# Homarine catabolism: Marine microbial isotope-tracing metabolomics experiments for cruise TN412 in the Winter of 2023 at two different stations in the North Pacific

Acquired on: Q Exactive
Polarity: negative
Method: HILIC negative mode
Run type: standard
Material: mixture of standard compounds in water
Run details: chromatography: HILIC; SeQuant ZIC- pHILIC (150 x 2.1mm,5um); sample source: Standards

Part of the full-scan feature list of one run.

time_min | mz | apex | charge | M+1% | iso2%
0.58 | 116.927 | 8.5e5 | - | - | -
0.65 | 81.045 | 1.5e6 | - | - | -
0.65 | 133.051 | 1.2e6 | 1 | 9 | -
0.66 | 121.051 | 1.6e6 | - | - | -
0.66 | 147.067 | 1.0e6 | - | - | -
0.74 | 82.040 | 2.9e6 | - | - | -
0.74 | 68.013 | 1.5e6 | - | - | -
0.74 | 66.009 | 9.8e5 | - | - | -
0.74 | 76.987 | 7.6e5 | - | - | -
0.74 | 67.029 | 5.8e5 | - | - | -
0.77 | 61.987 | 2.4e6 | - | - | -
0.96 | 100.985 | 8.2e5 | - | - | -
1.00 | 116.927 | 7.4e5 | - | - | -
1.05 | 123.055 | 1.0e6 | - | - | -
1.05 | 147.067 | 9.5e5 | - | - | -
1.08 | 122.967 | 1.0e6 | - | - | -
1.09 | 116.927 | 6.7e5 | - | - | -
1.11 | 61.987 | 2.3e6 | - | - | -
1.19 | 116.927 | 6.5e5 | - | - | -
1.32 | 90.009 | 6.5e5 | - | - | -
1.34 | 248.973 | 1.7e7 | - | - | -
1.35 | 61.987 | 2.5e6 | - | - | -
1.35 | 116.927 | 6.0e5 | - | - | -
1.38 | 136.051 | 1.2e6 | - | - | -
1.38 | 82.029 | 1.2e6 | 1 | 6 | -
1.40 | 120.056 | 1.9e6 | 1 | 9 | -
1.41 | 130.040 | 1.4e6 | 1 | 10 | 6
1.41 | 133.051 | 1.4e6 | - | - | -
1.41 | 118.040 | 1.2e6 | 1 | 7 | -
1.41 | 171.067 | 9.6e5 | - | - | -
1.41 | 159.067 | 8.6e5 | 1 | 12 | -
1.41 | 175.062 | 5.8e5 | 1 | 12 | -
1.41 | 146.071 | 5.7e5 | - | - | -
1.43 | 105.045 | 1.7e6 | - | - | -
1.43 | 107.043 | 1.4e6 | 1 | 2 | -
1.43 | 157.051 | 9.6e5 | 1 | 11 | -
1.43 | 90.009 | 7.7e5 | - | - | -
1.46 | 149.027 | 1.7e6 | 1 | 13 | -
1.48 | 82.040 | 2.6e6 | - | - | -
1.48 | 111.055 | 8.3e5 | - | - | -
1.48 | 94.979 | 6.7e5 | - | - | -
1.48 | 96.056 | 6.5e5 | - | - | -
1.58 | 94.979 | 6.6e5 | - | - | -
1.58 | 76.987 | 5.6e5 | - | - | -
1.66 | 61.987 | 2.3e6 | - | - | -
1.66 | 157.123 | 5.5e5 | 1 | 11 | -
1.69 | 258.150 | 7.3e5 | - | - | -
1.73 | 61.987 | 2.3e6 | - | - | -
1.80 | 107.049 | 2.6e6 | 1 | 8 | 7
1.80 | 247.119 | 1.2e6 | 1 | 12 | -
1.81 | 281.053 | 5.8e6 | 1 | 11 | 8
1.81 | 99.008 | 5.8e5 | - | - | -
1.83 | 149.027 | 2.1e6 | - | - | -
1.83 | 121.051 | 1.6e6 | - | - | -
1.83 | 81.045 | 1.4e6 | 1 | 6 | -
1.83 | 136.051 | 1.2e6 | - | - | -
1.83 | 118.040 | 1.2e6 | - | - | -
1.83 | 66.009 | 8.5e5 | - | - | -
1.83 | 138.066 | 7.0e5 | - | - | -
1.84 | 82.040 | 2.6e6 | - | - | -
1.84 | 123.055 | 1.1e6 | - | - | -
1.84 | 82.029 | 1.0e6 | - | - | -
1.84 | 186.078 | 7.4e5 | - | - | -
1.84 | 177.078 | 5.6e5 | - | - | -
1.84 | 144.056 | 5.4e5 | - | - | -
1.89 | 61.987 | 2.3e6 | - | - | -
1.89 | 82.029 | 9.5e5 | - | - | -
1.98 | 233.103 | 7.4e5 | 1 | 13 | -
1.98 | 94.979 | 7.2e5 | - | - | -
2.01 | 105.045 | 1.3e6 | - | - | -
2.01 | 112.985 | 5.8e5 | - | - | -
2.07 | 163.076 | 8.0e5 | 1 | 10 | -
2.12 | 61.987 | 2.4e6 | - | - | -
2.12 | 171.048 | 2.4e6 | 1 | 10 | 4
2.15 | 175.097 | 1.1e6 | 1 | 9 | -
2.16 | 93.033 | 1.6e7 | 1 | 6 | -
2.16 | 82.040 | 3.0e6 | 1 | 3 | -
2.16 | 105.045 | 2.0e6 | - | - | -
2.16 | 120.056 | 2.0e6 | - | - | -
2.16 | 68.013 | 1.6e6 | - | - | -
2.16 | 138.066 | 7.5e5 | - | - | -
2.21 | 255.233 | 5.9e5 | - | - | -
2.22 | 91.021 | 2.3e6 | - | - | -
2.22 | 73.028 | 7.4e5 | - | - | -
2.27 | 61.987 | 2.4e6 | - | - | -
2.29 | 99.008 | 4.3e7 | 1 | 4 | -
2.29 | 145.050 | 1.7e7 | 1 | 7 | -
2.29 | 161.081 | 1.3e7 | 1 | 8 | -
2.29 | 147.011 | 8.7e6 | 1 | 6 | 5
2.29 | 217.072 | 9.1e5 | - | - | -
2.29 | 237.124 | 5.5e5 | - | - | -
2.32 | 131.070 | 6.5e6 | 1 | 6 | -
2.32 | 101.060 | 1.3e6 | - | - | -
2.32 | 134.046 | 7.2e5 | - | - | -
2.33 | 85.028 | 7.7e5 | - | - | -
2.36 | 112.985 | 7.1e5 | - | - | -
2.38 | 81.045 | 9.6e5 | - | - | -
2.58 | 147.066 | 1.2e6 | - | - | -
2.60 | 120.056 | 1.4e6 | - | - | -
2.69 | 65.997 | 7.9e5 | - | - | -
2.69 | 76.987 | 5.6e5 | - | - | -
2.72 | 80.964 | 5.9e5 | - | - | -
2.73 | 149.027 | 2.9e6 | - | - | -
2.73 | 61.987 | 2.3e6 | - | - | -
2.75 | 82.040 | 2.4e6 | 1 | 4 | -
2.75 | 81.045 | 1.5e6 | 1 | 6 | 6
2.75 | 111.055 | 8.9e5 | 1 | 6 | -
2.76 | 118.040 | 1.0e6 | - | - | -
2.88 | 61.987 | 2.3e6 | - | - | -
2.88 | 94.979 | 1.1e6 | - | - | -
2.93 | 81.045 | 1.4e6 | - | - | -
3.02 | 121.029 | 6.1e5 | - | - | -
3.05 | 61.987 | 2.4e6 | - | - | -
3.10 | 94.979 | 1.1e6 | - | - | -
3.13 | 81.045 | 1.2e6 | - | - | -
3.20 | 106.040 | 3.2e7 | - | - | -
3.20 | 81.045 | 1.4e6 | - | - | -
3.20 | 123.055 | 1.3e6 | - | - | -
3.20 | 163.062 | 1.1e6 | - | - | -
3.20 | 96.056 | 7.8e5 | - | - | -
3.20 | 162.067 | 7.0e5 | 1 | 13 | -
3.20 | 90.009 | 6.0e5 | - | - | -
3.22 | 82.029 | 1.1e6 | - | - | -
3.22 | 103.039 | 8.0e5 | - | - | -
3.37 | 130.040 | 1.5e6 | - | - | -
3.37 | 133.051 | 1.3e6 | - | - | -
3.37 | 118.040 | 1.3e6 | - | - | -
3.37 | 124.051 | 9.3e5 | - | - | -
3.37 | 111.055 | 9.1e5 | - | - | -
3.37 | 186.078 | 8.2e5 | - | - | -
3.37 | 138.066 | 8.0e5 | - | - | -
3.37 | 173.083 | 5.6e5 | - | - | -
3.39 | 61.987 | 2.5e6 | - | - | -
3.45 | 94.979 | 1.2e6 | - | - | -
3.47 | 65.013 | 3.7e6 | - | - | -
3.47 | 82.040 | 3.1e6 | - | - | -
3.47 | 145.051 | 2.2e6 | - | - | -
3.47 | 121.051 | 1.8e6 | - | - | -
3.47 | 81.045 | 1.7e6 | 1 | 6 | -
3.47 | 68.013 | 1.7e6 | - | - | -
3.47 | 82.029 | 1.4e6 | - | - | -
3.47 | 150.066 | 1.2e6 | - | - | -
3.47 | 66.009 | 1.1e6 | - | - | -
3.47 | 108.056 | 8.7e5 | - | - | -
3.47 | 177.078 | 7.4e5 | - | - | -
3.47 | 67.029 | 6.1e5 | - | - | -
3.48 | 138.066 | 1.1e6 | 1 | 7 | -
3.56 | 138.066 | 8.3e5 | - | - | -
3.56 | 108.056 | 7.2e5 | - | - | -
3.64 | 94.979 | 1.4e6 | - | - | -
3.67 | 164.107 | 5.4e5 | - | - | -
3.74 | 99.008 | 1.7e6 | - | - | -
3.76 | 120.056 | 2.2e6 | - | - | -
3.76 | 133.051 | 1.3e6 | - | - | -
3.76 | 118.040 | 1.2e6 | - | - | -
3.76 | 90.009 | 7.5e5 | - | - | -
3.76 | 146.071 | 6.3e5 | - | - | -
3.76 | 121.040 | 5.4e5 | - | - | -
3.77 | 61.987 | 2.7e6 | - | - | -
3.89 | 82.040 | 2.0e6 | - | - | -
3.92 | 134.046 | 3.0e6 | 1 | 6 | -
3.98 | 82.040 | 2.6e6 | - | - | -
3.98 | 120.056 | 1.8e6 | - | - | -
4.00 | 61.987 | 2.5e6 | - | - | -
4.00 | 103.039 | 8.7e5 | - | - | -
4.03 | 87.044 | 7.6e5 | - | - | -
4.11 | 118.040 | 1.2e6 | - | - | -
4.17 | 82.040 | 2.5e6 | - | - | -
4.21 | 61.987 | 2.4e6 | - | - | -
4.23 | 121.051 | 1.5e6 | - | - | -
4.23 | 130.040 | 1.3e6 | - | - | -
4.38 | 61.987 | 2.8e6 | - | - | -
4.52 | 66.009 | 6.9e5 | - | - | -
4.58 | 81.045 | 1.2e6 | - | - | -
4.58 | 123.055 | 1.1e6 | - | - | -
4.58 | 90.009 | 7.5e5 | - | - | -
4.65 | 61.987 | 2.3e6 | - | - | -
4.74 | 76.987 | 6.1e5 | - | - | -
4.82 | 135.030 | 2.1e6 | - | - | -
4.83 | 82.029 | 1.3e6 | - | - | -
4.83 | 118.040 | 1.3e6 | - | - | -
4.85 | 61.987 | 2.4e6 | - | - | -
4.92 | 133.051 | 1.3e6 | - | - | -
5.06 | 87.044 | 7.2e5 | - | - | -
5.09 | 81.045 | 1.5e6 | - | - | -
5.09 | 82.029 | 1.2e6 | - | - | -
5.09 | 138.066 | 6.9e5 | - | - | -
5.14 | 61.987 | 2.4e6 | - | - | -
5.14 | 87.044 | 7.4e5 | - | - | -
5.33 | 133.051 | 1.2e6 | - | - | -
5.33 | 123.055 | 1.2e6 | - | - | -
5.33 | 118.040 | 1.0e6 | - | - | -
5.33 | 87.044 | 6.6e5 | - | - | -
5.36 | 134.046 | 5.1e6 | - | - | -
5.43 | 90.009 | 6.4e5 | - | - | -
5.52 | 65.013 | 3.6e6 | - | - | -
5.52 | 82.040 | 3.3e6 | - | - | -
5.52 | 68.013 | 1.8e6 | - | - | -
5.52 | 81.045 | 1.6e6 | - | - | -
5.52 | 136.051 | 1.5e6 | - | - | -
